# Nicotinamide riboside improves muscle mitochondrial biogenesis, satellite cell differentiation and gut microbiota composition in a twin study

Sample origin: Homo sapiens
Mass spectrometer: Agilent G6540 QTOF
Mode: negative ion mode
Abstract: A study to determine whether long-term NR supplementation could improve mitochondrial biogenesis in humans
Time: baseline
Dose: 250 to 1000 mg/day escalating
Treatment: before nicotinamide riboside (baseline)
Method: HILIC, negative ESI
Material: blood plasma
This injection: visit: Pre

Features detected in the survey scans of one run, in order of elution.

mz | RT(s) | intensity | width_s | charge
621.005 | 350 | 7.8e2 | 6 | -
524.990 | 350 | 7.8e2 | 6 | -
569.004 | 350 | 7.7e2 | 8 | -
350.989 | 350 | 1.2e3 | 7 | -
391.001 | 350 | 1.1e3 | 13 | -
719.008 | 350 | 7.6e2 | 12 | -
384.998 | 351 | 1.0e3 | 13 | -
468.999 | 351 | 8.1e2 | 9 | -
534.996 | 351 | 7.7e2 | 5 | -
338.988 | 351 | 9.0e2 | 5 | -
396.994 | 351 | 8.7e2 | 18 | -
612.990 | 351 | 8.5e2 | 5 | -
296.997 | 351 | 7.8e2 | 20 | -
486.993 | 352 | 7.5e2 | 9 | -
292.988 | 353 | 8.5e2 | 23 | -
406.989 | 353 | 9.4e2 | 4 | -
354.997 | 353 | 7.5e2 | 4 | -
483.000 | 354 | 8.6e2 | 29 | -
502.997 | 354 | 8.4e2 | 5 | -
536.998 | 354 | 8.2e2 | 21 | -
180.989 | 355 | 8.2e2 | 17 | -
542.996 | 355 | 7.9e2 | 7 | -
545.002 | 355 | 7.7e2 | 5 | -
639.001 | 355 | 7.5e2 | 9 | -
268.986 | 355 | 1.1e3 | 9 | -
418.996 | 355 | 8.8e2 | 8 | -
324.992 | 355 | 8.7e2 | 9 | -
288.992 | 355 | 8.1e2 | 6 | -
374.989 | 355 | 8.1e2 | 4 | -
290.989 | 355 | 8.0e2 | 12 | -
186.038 | 356 | 8.8e2 | 3 | -
392.987 | 356 | 8.6e2 | 11 | -
388.992 | 356 | 8.2e2 | 9 | -
412.990 | 356 | 8.2e2 | 5 | -
340.999 | 356 | 7.9e2 | 9 | -
540.998 | 356 | 7.6e2 | 17 | -
202.997 | 356 | 9.7e2 | 4 | -
604.998 | 356 | 8.9e2 | 29 | -
353.002 | 356 | 8.1e2 | 7 | -
236.981 | 356 | 7.9e2 | 14 | -
717.005 | 356 | 7.6e2 | 22 | -
611.001 | 356 | 7.6e2 | 4 | -
344.987 | 357 | 1.1e3 | 15 | -
439.000 | 357 | 1.0e3 | 6 | -
436.995 | 357 | 9.0e2 | 31 | -
274.994 | 357 | 7.9e2 | 32 | -
470.996 | 357 | 7.6e2 | 12 | -
360.994 | 358 | 1.0e3 | 4 | -
468.989 | 358 | 9.7e2 | 7 | -
426.989 | 358 | 8.4e2 | 10 | -
488.994 | 358 | 7.8e2 | 18 | -
418.992 | 358 | 7.6e2 | 10 | -
476.995 | 359 | 8.8e2 | 6 | -
548.999 | 359 | 8.8e2 | 62 | -
302.990 | 359 | 7.9e2 | 7 | -
633.006 | 359 | 7.6e2 | 5 | -
518.991 | 359 | 8.8e2 | 10 | -
532.989 | 359 | 8.4e2 | 7 | -
462.998 | 359 | 8.1e2 | 10 | -
620.996 | 359 | 7.7e2 | 10 | -
707.000 | 359 | 7.6e2 | 24 | -
647.001 | 360 | 8.1e2 | 28 | -
368.993 | 360 | 7.9e2 | 7 | -
623.000 | 360 | 7.7e2 | 14 | -
680.999 | 361 | 9.6e2 | 16 | -
447.005 | 361 | 8.0e2 | 4 | -
502.996 | 361 | 8.0e2 | 4 | -
306.999 | 362 | 8.6e2 | 12 | -
532.999 | 362 | 8.2e2 | 9 | -
304.995 | 362 | 7.7e2 | 4 | -
379.000 | 362 | 7.7e2 | 13 | -
412.998 | 362 | 7.6e2 | 9 | -
504.994 | 362 | 9.9e2 | 12 | -
367.001 | 362 | 8.9e2 | 7 | -
470.995 | 362 | 8.9e2 | 23 | -
661.001 | 362 | 8.4e2 | 31 | -
432.997 | 362 | 7.7e2 | 7 | -
417.000 | 363 | 1.1e3 | 9 | -
687.000 | 363 | 9.9e2 | 11 | -
386.991 | 363 | 9.3e2 | 22 | -
230.988 | 363 | 9.2e2 | 9 | -
526.993 | 363 | 8.6e2 | 28 | -
599.000 | 363 | 7.7e2 | 29 | -
563.001 | 363 | 7.5e2 | 7 | -
569.001 | 364 | 8.7e2 | 15 | -
284.998 | 364 | 7.8e2 | 5 | -
694.999 | 364 | 9.4e2 | 13 | -
584.999 | 364 | 9.1e2 | 5 | -
530.995 | 365 | 7.6e2 | 6 | -
296.999 | 365 | 7.5e2 | 13 | -
446.995 | 366 | 1.0e3 | 4 | -
318.985 | 366 | 9.7e2 | 13 | -
354.999 | 366 | 7.8e2 | 17 | -
130.993 | 367 | 9.0e2 | 7 | -
186.104 | 367 | 9.0e2 | 5 | -
396.997 | 367 | 1.1e3 | 19 | -
563.000 | 367 | 9.7e2 | 23 | -
490.995 | 367 | 8.9e2 | 23 | -
528.999 | 367 | 8.8e2 | 6 | -
324.994 | 368 | 8.6e2 | 6 | -
576.991 | 368 | 8.2e2 | 15 | -
307.001 | 368 | 7.7e2 | 6 | -
665.000 | 369 | 7.9e2 | 18 | -
288.995 | 369 | 7.8e2 | 6 | -
398.992 | 369 | 8.7e2 | 9 | -
338.993 | 369 | 8.7e2 | 5 | -
739.005 | 369 | 7.6e2 | 39 | -
408.990 | 370 | 9.7e2 | 9 | -
674.997 | 370 | 7.8e2 | 18 | -
376.992 | 370 | 1.2e3 | 7 | -
401.000 | 370 | 9.0e2 | 10 | -
406.997 | 370 | 8.6e2 | 24 | -
318.984 | 370 | 8.4e2 | 4 | -
489.002 | 370 | 8.1e2 | 6 | -
374.992 | 371 | 9.1e2 | 15 | -
448.996 | 371 | 7.7e2 | 15 | -
808.995 | 371 | 7.6e2 | 6 | -
362.990 | 372 | 7.8e2 | 7 | -
570.992 | 372 | 7.8e2 | 15 | -
454.991 | 372 | 8.3e2 | 5 | -
522.999 | 373 | 9.2e2 | 13 | -
636.993 | 373 | 8.1e2 | 4 | -
353.003 | 373 | 7.7e2 | 12 | -
518.998 | 373 | 9.9e2 | 12 | -
564.995 | 373 | 8.2e2 | 34 | -
614.986 | 373 | 7.5e2 | 7 | -
226.996 | 374 | 9.5e2 | 10 | -
336.991 | 374 | 9.1e2 | 23 | -
641.001 | 374 | 8.2e2 | 3 | -
408.994 | 375 | 1.1e3 | 28 | -
484.997 | 375 | 1.0e3 | 9 | -
685.011 | 375 | 9.1e2 | 5 | -
550.997 | 375 | 8.0e2 | 11 | -
540.994 | 375 | 1.0e3 | 15 | -
188.982 | 375 | 9.1e2 | 7 | -
499.001 | 375 | 9.1e2 | 35 | -
304.989 | 375 | 7.6e2 | 5 | -
170.991 | 376 | 1.1e3 | 10 | -
332.997 | 376 | 9.8e2 | 4 | -
388.991 | 376 | 9.6e2 | 7 | -
127.051 | 376 | 9.5e2 | 2 | -
615.000 | 376 | 9.0e2 | 20 | -
324.992 | 376 | 8.9e2 | 20 | -
581.008 | 376 | 8.7e2 | 6 | -
180.990 | 376 | 8.4e2 | 13 | -
596.999 | 376 | 7.8e2 | 17 | -
291.002 | 376 | 7.7e2 | 2 | -
611.002 | 376 | 7.7e2 | 13 | -
394.990 | 377 | 9.4e2 | 4 | -
505.002 | 377 | 9.4e2 | 25 | -
259.002 | 377 | 8.9e2 | 13 | -
423.000 | 377 | 8.8e2 | 15 | -
370.997 | 377 | 8.7e2 | 6 | -
442.997 | 377 | 8.5e2 | 16 | -
586.999 | 377 | 8.5e2 | 6 | -
366.995 | 377 | 8.2e2 | 10 | -
416.997 | 377 | 8.2e2 | 35 | -
242.990 | 377 | 7.5e2 | 17 | -
418.997 | 377 | 1.1e3 | 7 | -
314.990 | 377 | 1.0e3 | 9 | -
364.989 | 377 | 9.0e2 | 10 | -
317.001 | 377 | 8.0e2 | 8 | -
333.003 | 377 | 7.9e2 | 6 | -
534.997 | 377 | 7.5e2 | 25 | -
572.999 | 378 | 9.6e2 | 26 | -
566.997 | 378 | 9.1e2 | 38 | -
530.998 | 378 | 8.8e2 | 10 | -
465.000 | 378 | 8.5e2 | 32 | -
488.996 | 378 | 8.4e2 | 16 | -
414.997 | 378 | 8.4e2 | 20 | -
478.998 | 378 | 8.2e2 | 9 | -
262.994 | 378 | 8.0e2 | 10 | -
104.035 | 378 | 1.1e3 | 3 | -
462.997 | 378 | 9.6e2 | 9 | -
318.986 | 378 | 8.8e2 | 12 | -
341.003 | 378 | 8.8e2 | 16 | -
633.002 | 378 | 8.1e2 | 6 | -
472.995 | 378 | 7.6e2 | 13 | -
420.993 | 379 | 9.4e2 | 6 | -
376.987 | 379 | 8.7e2 | 22 | -
516.996 | 379 | 8.2e2 | 38 | -
432.996 | 379 | 8.0e2 | 48 | -
727.002 | 379 | 7.9e2 | 15 | -
294.984 | 380 | 9.9e2 | 37 | -
299.919 | 380 | 8.4e2 | 17 | -
454.992 | 380 | 8.3e2 | 6 | -
514.999 | 380 | 8.0e2 | 44 | -
438.998 | 380 | 7.7e2 | 33 | -
681.004 | 380 | 7.7e2 | 12 | -
460.995 | 380 | 8.4e2 | 10 | -
658.998 | 380 | 7.8e2 | 27 | -
456.993 | 380 | 7.7e2 | 14 | -
338.996 | 381 | 9.3e2 | 26 | -
434.994 | 381 | 7.8e2 | 16 | -
453.000 | 381 | 7.7e2 | 16 | -
519.003 | 381 | 7.5e2 | 9 | -
268.990 | 382 | 1.1e3 | 9 | -
483.000 | 382 | 8.3e2 | 17 | -
585.001 | 383 | 7.9e2 | 4 | -
274.994 | 383 | 7.7e2 | 31 | -
485.000 | 383 | 7.5e2 | 7 | -
356.996 | 384 | 1.1e3 | 25 | -
1382.024 | 384 | 8.1e2 | 5 | 1
574.999 | 384 | 8.1e2 | 26 | -
346.995 | 385 | 8.6e2 | 14 | -
552.996 | 385 | 8.3e2 | 23 | -
1057.999 | 386 | 1.0e3 | 8 | -
711.001 | 386 | 8.6e2 | 21 | -
360.994 | 386 | 7.9e2 | 24 | -
312.989 | 386 | 7.8e2 | 4 | -
693.008 | 387 | 1.1e3 | 18 | -
1035.012 | 387 | 1.0e3 | 4 | -
368.991 | 387 | 8.6e2 | 20 | -
1080.992 | 387 | 8.1e2 | 11 | 1
461.000 | 387 | 7.8e2 | 8 | -
711.989 | 388 | 9.1e2 | 13 | -
345.999 | 388 | 8.5e2 | 7 | -
278.990 | 388 | 8.4e2 | 21 | -
715.003 | 388 | 8.4e2 | 41 | -
422.993 | 388 | 8.3e2 | 8 | -
436.990 | 388 | 7.9e2 | 2 | -
695.004 | 388 | 7.5e2 | 7 | -
350.992 | 389 | 9.9e2 | 29 | -
396.993 | 389 | 8.4e2 | 11 | -
748.996 | 389 | 7.7e2 | 23 | -
218.989 | 389 | 9.9e2 | 12 | -
408.990 | 389 | 8.9e2 | 4 | -
342.991 | 389 | 8.5e2 | 4 | -
418.991 | 389 | 7.7e2 | 7 | -
444.995 | 389 | 7.6e2 | 24 | -
174.089 | 390 | 1.0e3 | 2 | -
524.995 | 390 | 7.8e2 | 40 | -
400.995 | 391 | 9.7e2 | 8 | -
699.001 | 391 | 8.7e2 | 13 | -
404.995 | 391 | 8.4e2 | 29 | -
430.996 | 391 | 7.7e2 | 13 | -
372.992 | 392 | 8.6e2 | 9 | -
424.992 | 392 | 8.1e2 | 6 | -
306.996 | 392 | 7.8e2 | 17 | -
466.997 | 392 | 7.6e2 | 29 | -
312.992 | 392 | 9.5e2 | 4 | -
597.003 | 392 | 8.1e2 | 8 | -
391.003 | 393 | 8.8e2 | 4 | -
468.996 | 393 | 8.4e2 | 37 | -
226.994 | 394 | 8.3e2 | 19 | -
490.999 | 394 | 7.9e2 | 15 | -
547.002 | 394 | 7.7e2 | 9 | -
500.997 | 394 | 1.1e3 | 20 | -
455.001 | 394 | 7.8e2 | 8 | -
318.986 | 395 | 9.7e2 | 5 | -
296.998 | 395 | 8.6e2 | 24 | -
476.997 | 395 | 7.9e2 | 8 | -
384.993 | 395 | 9.9e2 | 38 | -
434.990 | 395 | 9.3e2 | 8 | -
386.989 | 395 | 8.2e2 | 18 | -
683.015 | 395 | 7.6e2 | 6 | -
366.994 | 396 | 1.0e3 | 5 | -
622.996 | 396 | 8.7e2 | 8 | -
448.996 | 396 | 8.0e2 | 6 | -
508.997 | 396 | 7.6e2 | 5 | -
228.991 | 397 | 8.8e2 | 5 | -
368.986 | 397 | 7.7e2 | 12 | -
533.003 | 397 | 7.6e2 | 4 | -
504.997 | 397 | 9.5e2 | 32 | -
366.987 | 398 | 1.1e3 | 6 | -
494.996 | 398 | 7.6e2 | 14 | -
563.001 | 399 | 9.0e2 | 11 | -
462.995 | 399 | 8.0e2 | 34 | -
402.997 | 399 | 7.8e2 | 21 | -
556.999 | 399 | 7.7e2 | 23 | -
493.000 | 400 | 8.5e2 | 17 | -
487.005 | 400 | 8.4e2 | 7 | -
658.997 | 401 | 8.3e2 | 14 | -
430.997 | 401 | 7.9e2 | 12 | -
473.001 | 402 | 8.0e2 | 6 | -
296.997 | 402 | 7.9e2 | 13 | -
624.992 | 402 | 9.5e2 | 6 | -
346.993 | 402 | 9.3e2 | 18 | -
567.000 | 402 | 8.4e2 | 9 | -
490.994 | 402 | 7.6e2 | 12 | -
356.996 | 403 | 1.0e3 | 18 | -
215.067 | 403 | 9.5e2 | 4 | -
515.000 | 403 | 8.6e2 | 10 | -
434.992 | 403 | 1.1e3 | 8 | -
226.990 | 403 | 7.9e2 | 5 | -
460.999 | 403 | 7.5e2 | 26 | -
564.997 | 404 | 8.7e2 | 5 | -
476.994 | 404 | 8.3e2 | 6 | -
374.990 | 405 | 9.8e2 | 22 | -
478.997 | 405 | 7.9e2 | 24 | -
400.992 | 405 | 8.0e2 | 17 | -
424.992 | 405 | 7.8e2 | 5 | -
532.994 | 406 | 8.3e2 | 13 | -
508.990 | 406 | 8.0e2 | 8 | -
394.999 | 406 | 7.7e2 | 5 | -
228.996 | 407 | 8.5e2 | 9 | -
750.997 | 407 | 7.7e2 | 13 | -
619.007 | 407 | 7.6e2 | 15 | -
536.999 | 408 | 8.7e2 | 49 | -
669.003 | 408 | 8.2e2 | 10 | -
612.999 | 408 | 7.5e2 | 15 | -
268.987 | 408 | 1.1e3 | 50 | -
300.992 | 408 | 1.1e3 | 47 | -
456.996 | 408 | 9.2e2 | 24 | -
662.999 | 408 | 7.8e2 | 32 | -
472.995 | 409 | 8.9e2 | 12 | -
685.004 | 409 | 8.1e2 | 10 | -
677.002 | 409 | 7.8e2 | 29 | -
618.999 | 409 | 7.7e2 | 46 | -
555.005 | 409 | 7.5e2 | 7 | -
508.999 | 410 | 8.6e2 | 10 | -
502.990 | 410 | 1.0e3 | 7 | -
376.990 | 411 | 8.7e2 | 28 | -
488.993 | 411 | 7.8e2 | 10 | -
226.994 | 412 | 1.1e3 | 12 | -
333.000 | 412 | 9.0e2 | 7 | -
318.987 | 412 | 7.8e2 | 10 | -
487.001 | 413 | 8.6e2 | 20 | -
299.919 | 413 | 8.1e2 | 15 | -
500.994 | 413 | 7.7e2 | 9 | -
484.996 | 413 | 9.2e2 | 16 | -
452.994 | 413 | 8.4e2 | 28 | -
622.997 | 414 | 9.3e2 | 20 | -
540.993 | 414 | 9.3e2 | 10 | -
338.993 | 414 | 1.0e3 | 18 | -
322.994 | 414 | 8.5e2 | 10 | -
284.998 | 416 | 8.3e2 | 10 | -
259.001 | 416 | 7.9e2 | 23 | -
533.002 | 416 | 7.7e2 | 6 | -
386.992 | 416 | 7.5e2 | 9 | -
502.996 | 416 | 8.2e2 | 10 | -
590.993 | 417 | 9.0e2 | 20 | -
474.997 | 417 | 8.3e2 | 12 | -
256.986 | 418 | 7.7e2 | 36 | -
418.992 | 418 | 9.6e2 | 53 | -
320.997 | 418 | 9.5e2 | 28 | -
354.988 | 418 | 9.1e2 | 9 | -
470.994 | 418 | 8.5e2 | 24 | -
415.000 | 419 | 9.7e2 | 11 | -
402.994 | 419 | 7.8e2 | 12 | -
552.995 | 420 | 8.9e2 | 15 | -
769.005 | 420 | 8.3e2 | 26 | -
410.995 | 420 | 7.7e2 | 17 | -
562.997 | 421 | 9.5e2 | 10 | -
400.996 | 421 | 8.7e2 | 12 | -
595.001 | 421 | 7.5e2 | 13 | -
314.990 | 421 | 9.9e2 | 14 | -
324.990 | 421 | 8.9e2 | 5 | -
520.995 | 421 | 8.7e2 | 40 | -
516.996 | 421 | 8.5e2 | 9 | -
550.998 | 422 | 1.0e3 | 5 | -
376.993 | 423 | 9.1e2 | 17 | -
430.996 | 423 | 8.7e2 | 18 | -
466.997 | 423 | 7.9e2 | 7 | -
464.993 | 423 | 7.5e2 | 10 | -
298.995 | 423 | 7.5e2 | 10 | -
406.997 | 424 | 1.1e3 | 27 | -
186.104 | 424 | 1.0e3 | 9 | -
262.994 | 424 | 7.8e2 | 37 | -
426.986 | 424 | 7.7e2 | 31 | -
455.001 | 425 | 9.9e2 | 20 | -
416.997 | 425 | 8.5e2 | 6 | -
472.998 | 425 | 8.0e2 | 13 | -
629.005 | 425 | 7.9e2 | 17 | -
412.989 | 425 | 7.6e2 | 9 | -
294.983 | 425 | 9.2e2 | 12 | -
130.993 | 425 | 8.1e2 | 6 | -
450.991 | 425 | 7.6e2 | 12 | -
374.990 | 426 | 8.5e2 | 16 | -
564.993 | 426 | 7.8e2 | 14 | -
540.991 | 426 | 7.6e2 | 4 | -
481.004 | 426 | 7.6e2 | 7 | -
419.000 | 427 | 9.0e2 | 11 | -
497.001 | 427 | 8.6e2 | 7 | -
440.996 | 427 | 1.1e3 | 17 | -
438.996 | 427 | 9.0e2 | 25 | -
302.992 | 427 | 8.4e2 | 7 | -
565.003 | 427 | 8.4e2 | 13 | -
366.995 | 427 | 8.0e2 | 9 | -
479.002 | 427 | 7.7e2 | 7 | -
581.000 | 428 | 8.3e2 | 16 | -
500.994 | 428 | 8.0e2 | 5 | -
771.005 | 429 | 9.7e2 | 3 | -
458.996 | 429 | 7.8e2 | 10 | -
610.998 | 429 | 7.8e2 | 12 | -
292.987 | 430 | 7.6e2 | 10 | -
488.993 | 430 | 9.1e2 | 18 | -
532.996 | 430 | 8.0e2 | 8 | -
324.992 | 431 | 8.2e2 | 12 | -
404.994 | 432 | 8.7e2 | 6 | -
432.995 | 432 | 8.3e2 | 21 | -
550.999 | 432 | 7.8e2 | 24 | -
506.996 | 432 | 7.5e2 | 15 | -
630.998 | 432 | 7.5e2 | 18 | -
731.004 | 433 | 8.3e2 | 44 | -
687.000 | 433 | 7.8e2 | 7 | -
434.997 | 433 | 7.7e2 | 17 | -
322.993 | 433 | 1.1e3 | 4 | -
665.003 | 433 | 9.0e2 | 41 | -
522.999 | 434 | 9.7e2 | 28 | -
